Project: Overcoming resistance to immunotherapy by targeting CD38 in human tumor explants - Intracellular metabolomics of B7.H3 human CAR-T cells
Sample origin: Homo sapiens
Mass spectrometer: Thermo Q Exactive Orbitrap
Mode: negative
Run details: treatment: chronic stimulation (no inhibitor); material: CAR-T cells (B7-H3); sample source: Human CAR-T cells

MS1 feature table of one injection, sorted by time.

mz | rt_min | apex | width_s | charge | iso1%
147.031 | 0.41 | 4.0e5 | 6 | - | -
116.025 | 0.41 | 4.0e5 | 5 | - | -
135.056 | 0.41 | 4.0e5 | 5 | - | -
241.084 | 0.41 | 3.8e5 | 5 | - | -
203.094 | 0.41 | 3.8e5 | 10 | - | -
255.100 | 0.41 | 3.7e5 | 8 | - | -
185.083 | 0.41 | 3.7e5 | 5 | - | -
199.062 | 0.41 | 3.7e5 | 5 | - | -
210.078 | 0.41 | 3.6e5 | 5 | - | -
230.104 | 0.41 | 3.6e5 | 10 | - | -
161.083 | 0.41 | 3.6e5 | 8 | - | -
108.056 | 0.41 | 3.6e5 | 5 | - | -
151.062 | 0.41 | 3.5e5 | 10 | - | -
165.041 | 0.41 | 3.5e5 | 5 | - | -
190.062 | 0.41 | 3.5e5 | 5 | - | -
174.078 | 0.41 | 3.5e5 | 5 | - | -
191.094 | 0.41 | 3.5e5 | 8 | - | -
246.099 | 0.41 | 3.4e5 | 6 | - | -
148.062 | 0.41 | 3.4e5 | 7 | - | -
180.078 | 0.41 | 3.3e5 | 8 | - | -
127.051 | 0.41 | 3.3e5 | 6 | - | -
185.047 | 0.41 | 3.2e5 | 5 | - | -
154.062 | 0.41 | 3.2e5 | 10 | - | -
212.094 | 0.41 | 3.1e5 | 5 | - | -
230.068 | 0.41 | 3.1e5 | 6 | - | -
165.078 | 0.41 | 3.1e5 | 5 | - | -
176.058 | 0.41 | 3.0e5 | 8 | - | -
189.042 | 0.41 | 3.0e5 | 5 | - | -
183.067 | 0.41 | 3.0e5 | 5 | - | -
153.030 | 0.41 | 3.0e5 | 5 | - | -
143.036 | 0.41 | 2.9e5 | 5 | - | -
226.073 | 0.41 | 2.9e5 | 5 | - | -
206.068 | 0.41 | 2.9e5 | 10 | - | -
117.021 | 0.41 | 2.9e5 | 13 | - | -
213.089 | 0.41 | 2.9e5 | 13 | - | -
242.104 | 0.41 | 2.9e5 | 5 | - | -
164.083 | 0.41 | 2.9e5 | 10 | - | -
196.063 | 0.41 | 2.8e5 | 5 | - | -
192.078 | 0.41 | 2.8e5 | 10 | - | -
176.083 | 0.41 | 2.8e5 | 5 | - | -
